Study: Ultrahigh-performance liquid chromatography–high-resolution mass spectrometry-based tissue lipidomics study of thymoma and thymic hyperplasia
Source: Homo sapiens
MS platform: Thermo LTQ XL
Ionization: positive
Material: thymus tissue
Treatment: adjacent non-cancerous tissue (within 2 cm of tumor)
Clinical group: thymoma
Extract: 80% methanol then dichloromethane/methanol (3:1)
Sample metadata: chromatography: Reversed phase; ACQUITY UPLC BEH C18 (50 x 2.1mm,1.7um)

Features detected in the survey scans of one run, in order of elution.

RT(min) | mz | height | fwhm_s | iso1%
6.40 | 640.584 | 8.3e3 | 9 | 31
6.42 | 145.169 | 7.3e4 | 24 | 4
6.42 | 436.341 | 7.1e4 | 111 | -
6.42 | 115.122 | 6.0e4 | 18 | 5
6.42 | 324.216 | 3.2e4 | 39 | -
6.42 | 100.111 | 2.2e4 | 72 | -
6.44 | 141.138 | 8.5e3 | 50 | -
6.44 | 109.075 | 5.7e3 | 35 | -
6.44 | 545.458 | 5.2e3 | 18 | -
6.44 | 356.351 | 3.3e3 | 7 | -
6.46 | 143.154 | 1.4e4 | 39 | -
6.48 | 307.054 | 3.8e3 | 17 | -
6.49 | 132.101 | 7.0e4 | 47 | -
6.51 | 590.596 | 2.2e4 | 9 | 35
6.51 | 682.607 | 8.6e3 | 10 | 40
6.53 | 510.486 | 1.7e4 | 9 | 32
6.53 | 555.544 | 4.1e3 | 11 | 35
6.53 | 149.128 | 3.1e3 | 20 | -
6.59 | 703.527 | 8.3e3 | 10 | 47
6.59 | 703.520 | 6.7e3 | 13 | 63
6.59 | 703.621 | 5.9e3 | 14 | 43
6.59 | 703.479 | 3.0e3 | 11 | -
6.61 | 725.553 | 1.3e4 | 12 | 49
6.61 | 907.513 | 6.3e3 | 13 | 52
6.61 | 715.549 | 4.2e3 | 10 | 92
6.63 | 175.896 | 4.7e3 | 13 | -
6.63 | 841.522 | 4.5e3 | 12 | 42
6.63 | 198.726 | 4.0e3 | 4 | -
6.64 | 429.404 | 7.3e4 | 110 | -
6.64 | 773.536 | 3.0e4 | 11 | 38
6.66 | 612.590 | 3.5e4 | 10 | 32
6.66 | 703.548 | 1.7e4 | 7 | -
6.70 | 862.621 | 1.4e4 | 12 | 45
6.72 | 764.520 | 4.0e4 | 11 | 47
6.72 | 196.842 | 5.9e3 | 5 | -
6.74 | 536.502 | 4.8e4 | 9 | 24
6.74 | 658.621 | 4.8e3 | 56 | -
6.74 | 721.582 | 2.9e3 | 9 | -
6.75 | 581.559 | 1.7e4 | 9 | 30
6.77 | 782.528 | 7.1e3 | 10 | -
6.77 | 196.839 | 6.0e3 | 8 | -
6.79 | 782.537 | 1.0e4 | 12 | -
6.79 | 782.600 | 9.6e3 | 12 | 39
6.79 | 782.483 | 2.9e3 | 5 | -
6.81 | 790.534 | 1.5e4 | 11 | 52
6.81 | 195.644 | 3.1e3 | 12 | -
6.83 | 729.588 | 2.3e4 | 12 | 38
6.83 | 592.564 | 9.8e3 | 13 | 38
6.83 | 898.534 | 3.7e3 | 12 | 52
6.85 | 554.549 | 6.3e4 | 9 | 26
6.85 | 804.547 | 5.2e3 | 10 | 53
6.85 | 457.434 | 2.9e3 | 111 | -
6.86 | 145.169 | 6.3e4 | 8 | -
6.86 | 782.500 | 5.0e3 | 13 | 46
6.86 | 783.600 | 5.0e3 | 12 | -
6.88 | 111.091 | 5.2e4 | 15 | -
6.88 | 783.537 | 5.3e3 | 12 | -
6.90 | 608.522 | 7.4e3 | 11 | 58
6.90 | 198.726 | 3.9e3 | 19 | -
6.90 | 661.526 | 3.1e3 | 11 | -
6.92 | 580.491 | 4.5e3 | 12 | -
6.92 | 742.571 | 3.3e3 | 12 | -
6.94 | 158.117 | 3.7e3 | 87 | -
6.96 | 145.169 | 6.8e4 | 6 | -
6.96 | 115.122 | 5.6e4 | 11 | -
6.96 | 171.149 | 4.1e4 | 210 | -
6.96 | 684.553 | 6.6e3 | 11 | 48
6.96 | 656.522 | 3.9e3 | 12 | 34
6.97 | 111.091 | 5.0e4 | 6 | -
6.99 | 130.158 | 2.2e4 | 18 | -
7.01 | 196.843 | 5.8e3 | 17 | -
7.01 | 198.723 | 3.6e3 | 11 | -
7.01 | 416.372 | 2.9e3 | 96 | -
7.03 | 554.559 | 5.4e4 | 9 | 22
7.03 | 509.502 | 1.5e4 | 11 | 24
7.09 | 758.538 | 2.2e4 | 4 | -
7.09 | 634.538 | 1.5e4 | 13 | 39
7.12 | 606.507 | 1.3e4 | 11 | 31
7.12 | 526.517 | 4.2e3 | 12 | -
7.14 | 758.537 | 4.3e4 | 9 | -
7.14 | 834.597 | 3.7e4 | 14 | 55
7.14 | 564.532 | 1.2e4 | 12 | -
7.14 | 196.838 | 7.5e3 | 8 | -
7.14 | 758.467 | 6.8e3 | 15 | 63
7.14 | 846.540 | 6.0e3 | 9 | 44
7.14 | 760.541 | 5.0e3 | 12 | -
7.14 | 759.675 | 4.2e3 | 10 | -
7.14 | 1008.513 | 4.1e3 | 12 | 52
7.14 | 906.255 | 3.1e3 | 30 | -
7.14 | 758.293 | 3.0e3 | 8 | -
7.16 | 874.534 | 1.7e4 | 11 | 35
7.16 | 942.521 | 4.3e3 | 11 | 57
7.16 | 758.311 | 3.7e3 | 10 | 70
7.16 | 758.831 | 3.5e3 | 8 | -
7.16 | 794.896 | 3.5e3 | 20 | -
7.16 | 759.419 | 2.9e3 | 11 | -
7.18 | 189.644 | 8.5e3 | 15 | -
7.18 | 189.895 | 3.6e3 | 15 | -
7.18 | 758.266 | 3.0e3 | 5 | 141
7.19 | 780.548 | 2.0e4 | 22 | -
7.19 | 759.540 | 2.0e4 | 14 | 18
7.19 | 759.620 | 7.8e3 | 14 | -
7.19 | 914.527 | 4.4e3 | 9 | -
7.19 | 758.360 | 3.9e3 | 9 | 145
7.19 | 565.536 | 3.6e3 | 11 | -
7.21 | 758.603 | 3.5e4 | 11 | 44
7.21 | 758.635 | 9.1e3 | 16 | 78
7.21 | 758.667 | 8.2e3 | 12 | 42
7.21 | 758.490 | 6.7e3 | 7 | -
7.21 | 965.577 | 3.3e3 | 21 | -
7.23 | 700.570 | 5.8e4 | 9 | 30
7.23 | 111.091 | 4.4e4 | 8 | -
7.23 | 758.483 | 8.1e3 | 12 | 54
7.23 | 758.657 | 8.1e3 | 14 | 43
7.23 | 758.708 | 4.4e3 | 12 | -
7.23 | 488.392 | 3.5e3 | 17 | -
7.23 | 429.147 | 3.4e3 | 19 | -
7.23 | 682.360 | 3.3e3 | 46 | -
7.23 | 759.657 | 3.0e3 | 12 | -
7.25 | 196.839 | 8.1e3 | 13 | -
7.25 | 745.628 | 7.3e3 | 12 | 45
7.25 | 784.548 | 5.5e3 | 14 | 56
7.25 | 759.507 | 4.8e3 | 16 | -
7.25 | 758.440 | 3.8e3 | 11 | -
7.25 | 758.755 | 3.2e3 | 12 | -
7.25 | 198.731 | 3.1e3 | 14 | -
7.26 | 522.595 | 1.3e4 | 14 | 33
7.26 | 198.728 | 5.0e3 | 18 | -
7.26 | 690.504 | 4.8e3 | 9 | -
7.26 | 758.682 | 4.3e3 | 8 | -
7.26 | 785.610 | 3.2e3 | 10 | -
7.28 | 758.427 | 4.7e3 | 15 | -
7.30 | 113.107 | 7.2e4 | 6 | -
7.30 | 758.669 | 4.8e3 | 4 | -
7.30 | 228.149 | 4.5e3 | 49 | -
7.30 | 570.543 | 3.2e3 | 11 | -
7.30 | 580.574 | 3.1e3 | 12 | -
7.32 | 132.101 | 6.8e4 | 42 | -
7.32 | 111.091 | 5.2e4 | 10 | -
7.32 | 196.836 | 7.4e3 | 4 | -
7.33 | 758.493 | 4.3e3 | 5 | -
7.33 | 198.724 | 4.2e3 | 9 | -
7.35 | 784.622 | 4.1e3 | 15 | -
7.37 | 792.585 | 5.3e3 | 12 | -
7.37 | 775.550 | 3.4e3 | 13 | 40
7.39 | 145.169 | 6.6e4 | 13 | -
7.39 | 150.112 | 6.9e3 | 16 | -
7.39 | 758.544 | 6.3e3 | 5 | -
7.39 | 218.211 | 2.9e3 | 96 | -
7.41 | 781.552 | 7.7e3 | 24 | -
7.41 | 196.840 | 6.3e3 | 13 | -
7.41 | 198.728 | 4.0e3 | 10 | -
7.42 | 818.601 | 3.7e3 | 13 | 55
7.44 | 806.564 | 4.0e3 | 21 | 47
7.48 | 430.406 | 1.1e4 | 113 | -
7.48 | 798.597 | 8.7e3 | 12 | 48
7.48 | 820.655 | 6.0e3 | 11 | 72
7.48 | 600.517 | 3.4e3 | 76 | -
7.48 | 792.624 | 2.9e3 | 10 | -
7.50 | 909.543 | 4.1e3 | 9 | -
7.52 | 100.511 | 8.2e3 | 8 | -
7.54 | 103.122 | 8.1e3 | 70 | -
7.54 | 573.489 | 4.5e3 | 24 | -
7.56 | 111.091 | 5.3e4 | 8 | -
7.56 | 524.501 | 8.7e3 | 10 | 37
7.56 | 932.618 | 5.7e3 | 14 | 59
7.56 | 569.558 | 2.9e3 | 10 | -
7.57 | 198.721 | 3.6e3 | 10 | -
7.63 | 572.486 | 1.3e4 | 58 | -
7.63 | 792.549 | 6.6e3 | 26 | -
7.65 | 717.588 | 5.6e4 | 11 | 32
7.69 | 784.615 | 4.8e3 | 11 | 37
7.69 | 784.558 | 4.6e3 | 14 | -
7.69 | 793.553 | 3.8e3 | 17 | -
7.71 | 132.101 | 6.4e4 | 5 | -
7.71 | 719.594 | 3.9e3 | 12 | -
7.71 | 146.173 | 3.4e3 | 52 | -
7.71 | 1028.591 | 2.9e3 | 13 | -
7.73 | 156.149 | 5.4e3 | 21 | -
7.73 | 196.840 | 5.4e3 | 11 | -
7.73 | 634.622 | 3.3e3 | 17 | -
7.74 | 143.154 | 1.2e4 | 66 | -
7.74 | 638.605 | 8.6e3 | 11 | 42
7.78 | 710.568 | 1.2e4 | 10 | 42
7.78 | 682.538 | 7.0e3 | 11 | 36
7.80 | 111.091 | 5.2e4 | 15 | -
7.80 | 746.566 | 2.6e4 | 15 | 36
7.82 | 132.101 | 6.8e4 | 17 | -
7.82 | 812.540 | 3.0e3 | 29 | -
7.84 | 115.122 | 5.8e4 | 72 | -
7.84 | 118.122 | 3.6e3 | 59 | -
7.86 | 774.597 | 2.1e4 | 15 | 51
7.86 | 796.581 | 1.8e4 | 13 | 46
7.86 | 880.586 | 4.8e3 | 12 | -
7.87 | 568.538 | 1.4e4 | 15 | -
7.87 | 768.573 | 1.3e4 | 9 | 54
7.87 | 568.512 | 8.1e3 | 14 | -
7.87 | 692.556 | 5.4e3 | 14 | 43
7.89 | 568.587 | 3.4e4 | 16 | 39
7.89 | 568.548 | 3.4e4 | 5 | 38
7.89 | 198.724 | 5.0e3 | 4 | -
7.89 | 172.152 | 3.2e3 | 21 | -
7.91 | 568.579 | 4.4e4 | 17 | -
7.91 | 568.608 | 1.9e4 | 14 | 25
7.91 | 568.524 | 1.8e4 | 16 | 38
7.91 | 740.542 | 9.4e3 | 12 | 37
7.91 | 569.610 | 7.1e3 | 14 | -
7.91 | 568.654 | 5.9e3 | 10 | -
7.91 | 568.477 | 5.8e3 | 7 | -
7.91 | 273.493 | 5.2e3 | 24 | -
7.93 | 794.893 | 3.2e3 | 43 | -
7.95 | 638.212 | 9.8e3 | 9 | 37
7.95 | 531.998 | 4.8e3 | 11 | -
7.95 | 569.517 | 4.3e3 | 9 | -
7.95 | 142.393 | 3.2e3 | 13 | -
7.96 | 569.582 | 1.8e4 | 13 | 18
7.96 | 142.143 | 7.1e3 | 15 | -
7.96 | 668.596 | 2.9e3 | 20 | -
7.98 | 614.175 | 9.8e3 | 10 | 30
7.98 | 198.731 | 5.0e3 | 16 | -
7.98 | 429.143 | 3.5e3 | 24 | -
7.98 | 634.538 | 3.3e3 | 15 | 66
7.98 | 604.575 | 3.1e3 | 15 | -
7.98 | 886.628 | 3.1e3 | 15 | -
8.00 | 198.728 | 4.6e3 | 15 | -
8.00 | 429.148 | 2.9e3 | 21 | -
8.01 | 587.548 | 2.1e4 | 10 | 31
8.01 | 614.183 | 6.4e3 | 12 | -
8.01 | 531.496 | 5.4e3 | 18 | -
8.01 | 568.444 | 3.7e3 | 10 | -
8.03 | 632.607 | 6.6e4 | 13 | 31
8.03 | 568.545 | 2.7e4 | 7 | 42
8.03 | 800.612 | 4.4e3 | 18 | -
8.05 | 502.290 | 1.0e4 | 15 | -
8.05 | 568.491 | 4.0e3 | 7 | -
8.05 | 149.128 | 3.2e3 | 13 | -
8.07 | 660.637 | 1.6e4 | 46 | 50
8.08 | 718.571 | 4.1e3 | 20 | -
8.10 | 837.617 | 5.2e3 | 11 | -
8.10 | 503.293 | 3.0e3 | 16 | -
8.12 | 782.566 | 3.6e4 | 13 | 38
8.12 | 522.595 | 1.1e4 | 46 | 40
8.12 | 584.522 | 7.3e3 | 17 | 33
8.12 | 660.553 | 7.0e3 | 18 | -
8.12 | 196.838 | 5.7e3 | 10 | -
8.12 | 742.571 | 4.2e3 | 11 | 42
8.12 | 119.089 | 4.1e3 | 7 | -
8.16 | 608.606 | 2.7e4 | 12 | 35
8.21 | 196.841 | 5.9e3 | 10 | -
8.21 | 406.916 | 2.9e3 | 65 | -
8.23 | 530.345 | 1.5e4 | 74 | -
8.23 | 789.543 | 5.1e3 | 28 | 39
8.25 | 111.091 | 5.2e4 | 36 | 4
8.27 | 724.524 | 1.4e4 | 15 | 48
8.27 | 522.522 | 9.1e3 | 10 | 30
8.29 | 772.583 | 5.5e4 | 13 | 37
8.29 | 150.112 | 5.7e3 | 19 | -
8.31 | 834.598 | 7.2e4 | 11 | -
8.31 | 792.549 | 5.5e3 | 12 | 50
8.36 | 835.601 | 2.8e4 | 14 | 17
8.36 | 768.550 | 1.9e4 | 13 | -
8.36 | 820.618 | 3.2e3 | 32 | -
8.38 | 311.330 | 3.5e3 | 11 | -
8.38 | 709.475 | 3.4e3 | 7 | -
8.38 | 552.297 | 3.0e3 | 9 | -
8.40 | 708.490 | 2.6e4 | 17 | -
8.40 | 685.433 | 1.2e4 | 13 | -
8.40 | 750.540 | 7.7e3 | 17 | 45
8.40 | 708.578 | 5.4e3 | 5 | -
8.40 | 708.422 | 4.0e3 | 6 | -
8.40 | 180.080 | 2.9e3 | 50 | -
8.41 | 836.615 | 9.9e3 | 19 | -
8.41 | 731.488 | 8.2e3 | 14 | -
8.41 | 769.553 | 7.3e3 | 15 | -
8.41 | 680.443 | 7.2e3 | 10 | 55
8.41 | 268.299 | 6.8e3 | 13 | -
8.41 | 773.535 | 5.4e3 | 20 | -
8.41 | 668.616 | 3.9e3 | 13 | 50
8.41 | 607.379 | 3.6e3 | 11 | -
8.41 | 750.518 | 3.4e3 | 13 | -
8.41 | 708.380 | 3.3e3 | 13 | -
8.43 | 152.331 | 2.3e4 | 8 | -
8.43 | 754.534 | 8.9e3 | 12 | 48
8.43 | 788.540 | 8.8e3 | 36 | -
8.43 | 807.613 | 8.2e3 | 18 | -
8.43 | 775.551 | 7.2e3 | 14 | -
8.43 | 734.524 | 6.9e3 | 19 | -
8.43 | 681.503 | 4.3e3 | 15 | -
8.43 | 701.407 | 3.9e3 | 13 | -
8.43 | 709.450 | 3.9e3 | 12 | -
8.43 | 779.582 | 3.3e3 | 12 | -
8.43 | 198.722 | 3.0e3 | 24 | -
8.45 | 764.571 | 3.0e4 | 17 | 49
8.45 | 152.443 | 2.0e4 | 7 | -
8.45 | 746.594 | 8.6e3 | 16 | -
8.45 | 777.566 | 7.6e3 | 19 | -
8.45 | 552.307 | 5.7e3 | 10 | -
8.45 | 198.727 | 5.4e3 | 20 | -
8.45 | 177.130 | 5.3e3 | 18 | -
8.45 | 722.523 | 4.9e3 | 11 | -
8.45 | 608.371 | 4.9e3 | 20 | -
8.45 | 152.553 | 2.9e3 | 7 | -
8.46 | 686.436 | 4.7e3 | 13 | -
8.48 | 709.494 | 1.2e4 | 16 | -
8.48 | 708.442 | 7.3e3 | 10 | -
8.48 | 708.599 | 5.4e3 | 14 | -
8.48 | 808.616 | 4.6e3 | 14 | 28
8.48 | 708.414 | 3.5e3 | 14 | -
8.48 | 608.379 | 3.4e3 | 13 | -
8.48 | 774.538 | 3.2e3 | 13 | -
8.48 | 708.399 | 3.0e3 | 16 | -
8.48 | 680.565 | 2.9e3 | 9 | -
8.50 | 732.551 | 6.2e4 | 12 | 39
8.50 | 610.538 | 3.9e4 | 13 | 34
8.50 | 582.507 | 3.7e4 | 11 | 37
8.50 | 658.538 | 1.9e4 | 14 | 45
8.50 | 708.547 | 1.7e4 | 10 | -
8.50 | 478.291 | 1.2e4 | 14 | 24
8.50 | 551.299 | 7.6e3 | 10 | -
8.50 | 752.535 | 5.4e3 | 19 | 48
8.50 | 778.569 | 5.4e3 | 13 | -
8.50 | 906.605 | 5.1e3 | 12 | -
8.50 | 721.503 | 4.8e3 | 13 | -
8.50 | 776.555 | 4.7e3 | 14 | -
8.50 | 709.577 | 4.4e3 | 10 | -
8.50 | 739.549 | 4.2e3 | 16 | -
8.50 | 794.899 | 3.6e3 | 22 | -
8.50 | 132.137 | 3.2e3 | 12 | -
8.50 | 780.586 | 3.0e3 | 7 | -
8.51 | 772.608 | 8.5e3 | 11 | 21
8.51 | 495.228 | 5.4e3 | 11 | 48
8.51 | 495.238 | 5.1e3 | 23 | 48
8.51 | 551.312 | 3.6e3 | 10 | -
8.51 | 750.556 | 3.3e3 | 10 | -
8.51 | 584.559 | 3.0e3 | 14 | -
8.53 | 132.101 | 6.8e4 | 34 | -
8.53 | 758.566 | 2.4e4 | 15 | 43
8.53 | 708.469 | 1.1e4 | 17 | 48
8.53 | 607.371 | 7.7e3 | 9 | -
8.53 | 551.291 | 4.3e3 | 18 | -
8.53 | 794.916 | 3.2e3 | 11 | -
8.55 | 709.550 | 8.3e3 | 11 | -
8.55 | 719.603 | 6.1e3 | 11 | -
8.55 | 708.447 | 5.6e3 | 6 | -
8.57 | 686.569 | 1.8e4 | 9 | 42
8.58 | 684.554 | 1.0e4 | 12 | 53
8.58 | 198.732 | 3.0e3 | 9 | -
8.62 | 712.584 | 1.3e4 | 11 | 48
8.62 | 907.257 | 2.9e3 | 110 | -
8.64 | 231.116 | 4.3e3 | 278 | -
8.64 | 618.627 | 3.7e3 | 13 | 53
8.66 | 102.128 | 4.0e3 | 15 | -
8.67 | 726.542 | 8.1e3 | 15 | 42
8.69 | 611.606 | 6.4e3 | 9 | 37
8.71 | 752.555 | 1.5e4 | 16 | 49
8.73 | 1076.028 | 3.7e3 | 11 | 76
8.75 | 520.506 | 2.5e4 | 11 | -
8.76 | 734.505 | 2.2e4 | 8 | 39
8.76 | 560.499 | 4.8e3 | 12 | -
8.76 | 198.720 | 3.4e3 | 7 | -
8.78 | 700.526 | 1.2e4 | 14 | 60
8.78 | 734.747 | 5.9e3 | 17 | -
8.78 | 735.437 | 5.3e3 | 13 | -
8.78 | 984.513 | 4.8e3 | 19 | -
8.78 | 520.494 | 4.5e3 | 8 | -
8.78 | 734.864 | 4.2e3 | 18 | 72
8.78 | 734.813 | 4.1e3 | 9 | -
8.78 | 736.888 | 3.8e3 | 13 | -
8.78 | 734.347 | 3.5e3 | 16 | -
8.78 | 734.955 | 3.5e3 | 7 | -
8.78 | 735.054 | 3.4e3 | 7 | 82
8.80 | 850.534 | 1.9e4 | 15 | 37
8.80 | 196.846 | 9.5e3 | 4 | -
8.80 | 735.623 | 7.7e3 | 18 | 35
8.80 | 734.806 | 6.8e3 | 12 | -
8.80 | 735.463 | 6.4e3 | 15 | -
8.80 | 183.895 | 5.6e3 | 18 | -
8.80 | 734.328 | 5.2e3 | 7 | 211
8.80 | 429.187 | 4.7e3 | 9 | -
8.80 | 794.889 | 4.2e3 | 8 | -
8.80 | 965.664 | 3.7e3 | 9 | -
8.80 | 581.559 | 3.2e3 | 11 | -
8.80 | 144.138 | 3.2e3 | 16 | -
8.80 | 734.240 | 3.0e3 | 12 | -
8.81 | 756.548 | 3.2e4 | 12 | 34
8.81 | 822.539 | 5.9e3 | 16 | 57
8.81 | 538.500 | 5.3e3 | 13 | -
8.81 | 735.644 | 5.1e3 | 8 | -
8.81 | 753.584 | 4.5e3 | 13 | 57
8.81 | 734.913 | 4.4e3 | 9 | 95
8.81 | 734.317 | 3.7e3 | 14 | 126
8.81 | 734.881 | 3.7e3 | 12 | 94
8.81 | 734.838 | 3.5e3 | 10 | -
8.81 | 610.529 | 3.4e3 | 16 | -
8.81 | 734.930 | 3.0e3 | 8 | 119
8.83 | 183.644 | 1.3e4 | 18 | 17
8.83 | 196.842 | 9.6e3 | 11 | -
8.83 | 801.565 | 8.9e3 | 14 | 59
8.83 | 521.510 | 8.1e3 | 11 | -
8.83 | 734.924 | 4.4e3 | 9 | 80
